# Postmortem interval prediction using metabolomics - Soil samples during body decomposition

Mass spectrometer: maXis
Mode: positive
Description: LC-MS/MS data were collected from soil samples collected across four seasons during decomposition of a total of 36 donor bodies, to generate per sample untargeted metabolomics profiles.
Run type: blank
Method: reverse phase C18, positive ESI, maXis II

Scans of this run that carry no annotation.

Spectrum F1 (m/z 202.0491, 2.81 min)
202.049  100; 83.052  18; 170.079  14; 127.081  11

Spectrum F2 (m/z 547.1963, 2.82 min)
337.103  100; 233.079  21; 338.102  20; 337.183  6; 339.117  4; 234.086  4; 313.994  3

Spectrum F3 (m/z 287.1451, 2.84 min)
287.145  100; 285.275  27; 201.150  22; 216.124  20; 201.095  19; 271.189  19; 199.065  16; 205.042  16; 245.159  14; 215.130  12; 163.073  9

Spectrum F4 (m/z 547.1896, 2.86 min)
337.102  100; 338.111  18; 233.079  11; 234.073  3

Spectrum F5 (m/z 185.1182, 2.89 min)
185.115  100; 115.062  15; 181.073  12; 161.967  12; 163.114  4; 163.068  4

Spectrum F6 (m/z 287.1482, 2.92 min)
287.144  100; 215.114  15; 283.935  15; 169.125  11; 253.137  10; 260.929  9; 269.134  8; 178.995  7; 285.275  6; 266.070  5; 242.910  3

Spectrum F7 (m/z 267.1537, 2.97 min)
89.940  100; 151.102  98; 261.110  95; 115.000  77; 199.173  77; 227.043  61; 171.125  53

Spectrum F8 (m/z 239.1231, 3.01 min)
163.069  100; 105.027  81; 114.015  20; 83.088  19; 143.043  18; 223.185  16; 221.129  13; 188.978  12

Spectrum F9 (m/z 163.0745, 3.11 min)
105.039  100; 144.200  38; 105.014  35

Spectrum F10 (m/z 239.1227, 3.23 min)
163.074  100; 117.096  19; 233.112  13; 215.024  10; 171.175  9

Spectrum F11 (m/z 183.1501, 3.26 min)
183.152  100; 156.139  27; 179.111  18; 161.081  17; 113.957  10; 123.049  9; 152.023  8; 177.960  8; 159.968  6; 164.152  3

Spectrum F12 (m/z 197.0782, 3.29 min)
197.074  100; 81.035  12; 105.036  3

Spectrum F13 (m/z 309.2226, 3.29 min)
117.093  100; 175.134  20; 176.147  13; 118.104  12; 193.142  10; 302.166  10; 260.082  9; 283.042  8; 255.088  8; 175.103  8; 251.062  8; 187.072  5; 224.123  5; 239.053  5; 291.177  3

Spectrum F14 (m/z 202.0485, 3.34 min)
202.050  100; 188.126  11; 185.075  8; 119.044  6

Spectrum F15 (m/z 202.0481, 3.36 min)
202.047  100; 123.113  15; 97.067  14; 113.099  12; 194.053  11; 161.050  9

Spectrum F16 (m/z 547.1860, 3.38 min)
337.104  100; 338.113  26; 233.081  25; 234.078  9; 339.116  7; 337.020  7; 338.063  5; 282.959  4; 133.970  3

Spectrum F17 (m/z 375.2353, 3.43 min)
375.231  100; 163.077  16; 373.233  16; 337.065  15; 217.013  14; 313.199  11; 240.042  9; 149.063  9; 276.906  9; 352.987  8; 333.129  7; 314.095  5

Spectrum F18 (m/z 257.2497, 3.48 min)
163.076  100; 215.027  80; 91.054  74; 117.088  58; 87.047  56; 250.945  43; 192.962  19

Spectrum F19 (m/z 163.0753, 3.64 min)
163.073  100; 105.035  66; 89.046  15; 106.033  13; 91.058  12

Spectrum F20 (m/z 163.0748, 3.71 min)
105.035  100

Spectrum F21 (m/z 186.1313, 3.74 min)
186.131  100; 163.113  30; 181.128  24; 164.119  20; 162.002  14; 163.084  13; 183.998  10; 162.114  7; 117.071  7; 95.085  7; 169.159  6; 127.096  5

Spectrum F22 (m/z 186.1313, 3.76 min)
163.117  100; 186.133  62; 181.125  36; 163.025  11; 146.111  9; 153.045  8; 169.089  7; 127.096  7; 181.040  7; 114.974  6; 170.072  6; 164.108  5; 145.106  5; 165.115  4

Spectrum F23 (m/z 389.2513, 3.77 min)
389.251  100; 387.238  31; 149.060  9; 149.014  8; 323.187  8; 332.152  7; 319.047  7; 149.030  6; 387.143  6; 385.146  5; 299.903  5

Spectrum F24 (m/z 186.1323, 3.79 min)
186.132  100; 163.114  63; 181.127  31; 145.099  14; 164.121  14; 163.089  12; 163.009  9; 169.084  6; 132.939  5; 144.139  5; 155.034  5

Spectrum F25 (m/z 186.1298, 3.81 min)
163.115  100; 186.129  65; 181.126  38; 145.102  12; 181.927  11; 150.974  11; 181.063  11; 164.116  10; 86.103  10; 167.089  10; 164.094  8; 127.094  8; 181.020  8; 182.135  7; 146.106  6

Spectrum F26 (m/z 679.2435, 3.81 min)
365.133  100; 337.105  44; 366.138  24; 338.110  9; 365.033  5; 366.091  4

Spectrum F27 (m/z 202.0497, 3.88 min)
202.049  100; 183.062  16; 113.056  12; 179.084  11; 119.002  11; 187.100  9; 176.850  7; 185.109  3

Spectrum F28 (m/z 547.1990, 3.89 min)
337.104  100; 233.080  13; 338.110  13

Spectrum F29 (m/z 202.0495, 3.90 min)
202.048  100; 180.117  18; 185.116  16; 177.160  14; 178.990  10; 182.041  10; 183.132  9; 176.961  5

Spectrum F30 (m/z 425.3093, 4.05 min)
175.136  100; 233.161  52; 117.094  42; 117.078  24; 365.130  23; 176.131  16; 423.204  14; 181.007  14; 115.073  13; 313.213  13; 407.234  12; 319.172  12; 82.970  11; 291.216  11; 175.071  11; 387.003  10; 405.177  10; 317.216  9

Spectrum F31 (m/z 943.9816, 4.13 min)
943.987  100; 337.117  9; 480.774  7; 337.093  5; 437.056  4; 905.045  4; 264.171  4; 925.851  4; 690.784  3; 630.997  3; 259.913  2; 527.011  2; 592.765  2; 705.088  2

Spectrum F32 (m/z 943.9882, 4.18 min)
943.989  100; 327.020  4; 632.745  4; 530.654  4; 275.009  4; 663.377  4; 107.083  4; 297.913  3; 441.091  3; 790.044  3; 337.104  3; 461.106  3; 475.008  3; 454.940  3; 393.070  3; 338.994  2; 835.819  2; 360.045  2

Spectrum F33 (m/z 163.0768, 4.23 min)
105.036  100; 106.044  39; 139.977  32; 146.017  31

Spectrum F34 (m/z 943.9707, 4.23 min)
943.983  100; 246.917  9; 445.164  8; 337.099  7; 769.961  7; 603.067  7; 775.151  6; 788.964  6; 267.120  6; 663.393  5; 367.110  5; 657.945  5; 365.145  4; 678.949  4; 373.109  3; 532.521  3; 930.771  3; 790.022  3

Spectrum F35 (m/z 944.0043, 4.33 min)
944.006  100; 790.064  12; 366.144  11; 424.472  11; 133.104  11; 441.910  10; 454.046  10; 338.115  9; 535.036  9; 673.978  9; 249.046  9; 942.148  8; 233.070  8; 652.370  8; 455.097  7; 877.392  7; 922.995  7; 473.064  6

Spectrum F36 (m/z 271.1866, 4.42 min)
271.187  100; 229.225  8; 265.059  7; 252.178  6; 230.092  5; 109.095  4; 231.109  4; 247.076  3

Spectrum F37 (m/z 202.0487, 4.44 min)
202.047  100; 184.113  24; 161.097  17; 188.125  16; 131.978  15; 93.062  13; 155.101  11

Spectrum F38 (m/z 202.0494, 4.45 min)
202.050  100; 175.029  15; 178.974  13; 200.138  12; 184.141  8; 139.109  8

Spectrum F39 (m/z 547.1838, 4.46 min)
337.105  100; 338.112  21; 233.076  16; 339.094  5; 181.090  3

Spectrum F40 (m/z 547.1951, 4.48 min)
337.102  100; 338.104  22; 233.081  13; 338.055  5; 337.018  5; 268.954  5; 339.118  5; 407.073  3; 360.974  3; 527.002  3; 385.024  3

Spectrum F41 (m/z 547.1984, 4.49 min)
337.106  100; 233.080  15; 338.109  12; 337.033  7; 115.959  5; 133.967  3

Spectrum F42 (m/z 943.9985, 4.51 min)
366.112  100; 238.995  98; 365.151  98; 452.927  98; 375.085  91; 668.956  91; 279.082  87; 677.951  79; 548.297  68; 457.047  66; 318.989  64; 628.769  58; 909.469  57; 337.115  51; 718.937  51; 481.253  49; 631.002  40; 790.970  26

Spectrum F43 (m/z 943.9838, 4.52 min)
943.991  100; 499.473  11; 537.054  9; 265.027  8; 337.103  8; 924.397  6; 521.351  6; 630.805  5; 312.999  5; 427.959  5; 500.823  4; 898.270  4; 687.146  4; 925.966  4; 337.045  4; 928.898  4; 533.591  3

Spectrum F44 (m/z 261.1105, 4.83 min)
225.118  100; 259.249  64; 169.121  57; 166.082  54; 215.038  31; 163.114  26

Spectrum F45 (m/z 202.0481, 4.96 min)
202.049  100; 167.075  9; 155.068  8; 105.018  7

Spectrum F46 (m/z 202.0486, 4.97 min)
202.047  100; 182.947  17; 199.073  14; 176.947  13; 83.091  12; 183.119  11; 113.969  10; 184.144  6; 173.985  4

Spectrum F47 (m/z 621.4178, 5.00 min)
621.414  100; 337.100  4; 539.995  3; 413.975  2; 429.254  2; 289.914  2; 337.026  2; 267.940  2; 275.931  2; 305.141  2; 365.132  2; 339.113  2; 338.105  2; 447.265  2; 149.052  2; 574.990  2; 477.834  2; 308.152  1

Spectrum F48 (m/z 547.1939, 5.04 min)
337.105  100; 338.109  20; 233.071  17; 337.060  14; 337.031  10; 339.109  5; 234.071  4

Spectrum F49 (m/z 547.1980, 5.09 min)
337.103  100; 338.107  20; 233.080  17; 337.055  10; 234.081  4; 339.110  3

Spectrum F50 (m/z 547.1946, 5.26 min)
337.103  100; 338.113  19; 233.074  16; 338.076  7; 234.081  6; 337.979  5; 283.176  3; 149.013  3; 339.114  3; 336.877  3; 284.024  3; 144.997  3

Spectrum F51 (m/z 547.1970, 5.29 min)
337.103  100; 233.075  25; 338.098  15; 338.058  8; 339.104  5

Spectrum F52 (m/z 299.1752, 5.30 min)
299.178  100; 279.235  11; 257.234  10; 275.249  9; 223.131  7; 239.216  7; 240.246  7; 159.140  7; 258.286  7; 233.082  6; 83.985  6; 201.143  6; 258.222  5; 252.238  5; 239.251  5; 253.175  4; 277.030  4

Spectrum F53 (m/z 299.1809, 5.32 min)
299.178  100; 283.231  22; 187.153  20; 253.180  18; 257.238  18; 275.215  17; 233.076  17; 279.268  17; 220.909  16; 198.094  16; 105.034  15; 284.264  14; 276.269  13; 297.078  13; 281.120  11; 275.253  11; 253.148  10

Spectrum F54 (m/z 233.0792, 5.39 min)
233.079  100; 233.021  10

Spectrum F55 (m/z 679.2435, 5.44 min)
365.137  100; 337.105  57; 366.138  18; 338.109  10; 367.128  7

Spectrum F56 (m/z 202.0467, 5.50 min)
202.047  100; 172.085  15; 99.040  14

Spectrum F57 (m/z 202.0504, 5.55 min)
202.051  100; 178.998  23; 104.987  22; 108.954  18; 178.044  17

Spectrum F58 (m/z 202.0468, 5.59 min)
202.048  100; 201.185  11

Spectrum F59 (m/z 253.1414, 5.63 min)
253.140  100; 177.100  18; 195.118  12; 237.093  8; 247.046  7; 235.093  6

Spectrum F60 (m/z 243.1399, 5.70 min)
243.138  100; 183.116  11; 225.172  11; 184.105  10; 183.181  9; 204.053  7

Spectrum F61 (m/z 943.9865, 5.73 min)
337.104  100; 157.087  54; 588.947  50; 357.179  45; 393.083  40; 822.963  37; 300.196  36; 566.940  36; 412.255  32; 377.206  31; 494.750  29; 463.105  13

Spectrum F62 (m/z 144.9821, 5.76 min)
144.985  100; 121.968  66; 127.072  16; 131.956  10; 122.065  6; 121.932  5

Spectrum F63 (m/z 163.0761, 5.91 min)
105.034  100; 163.074  75

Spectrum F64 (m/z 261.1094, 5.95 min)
189.085  100

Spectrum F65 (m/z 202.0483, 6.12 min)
202.050  100; 143.107  19; 87.034  17; 161.093  11; 171.031  10; 162.096  9; 179.992  7

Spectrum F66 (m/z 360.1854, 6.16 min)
163.078  100; 105.036  19; 164.073  13; 163.027  6; 353.214  5; 164.046  5; 163.006  5; 333.298  5; 339.228  5; 358.293  4; 165.087  4; 233.064  4; 339.196  4; 217.090  4; 318.226  4; 245.015  3

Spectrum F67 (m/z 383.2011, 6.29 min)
383.198  100; 303.199  12; 343.186  8; 220.900  7; 336.024  7; 327.148  6; 319.110  5; 381.199  4

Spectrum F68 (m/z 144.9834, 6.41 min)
144.985  100; 121.967  55; 123.966  11; 103.960  6; 122.971  5

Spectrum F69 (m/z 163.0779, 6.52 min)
163.075  100; 105.037  22

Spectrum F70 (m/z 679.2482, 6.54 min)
365.133  100; 337.104  50; 366.138  22; 338.107  10; 366.098  7

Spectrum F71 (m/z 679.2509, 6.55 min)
365.134  100; 337.104  55; 366.137  22; 338.097  11; 366.083  5; 339.115  3

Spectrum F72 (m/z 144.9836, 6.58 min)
144.981  100; 121.970  55; 122.968  13; 103.957  10

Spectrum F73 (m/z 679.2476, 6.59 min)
365.132  100; 337.102  61; 366.138  21; 338.111  10

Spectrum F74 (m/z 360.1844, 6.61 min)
163.078  100; 164.078  28; 105.034  21; 164.040  13; 341.214  12; 149.055  10; 343.141  5
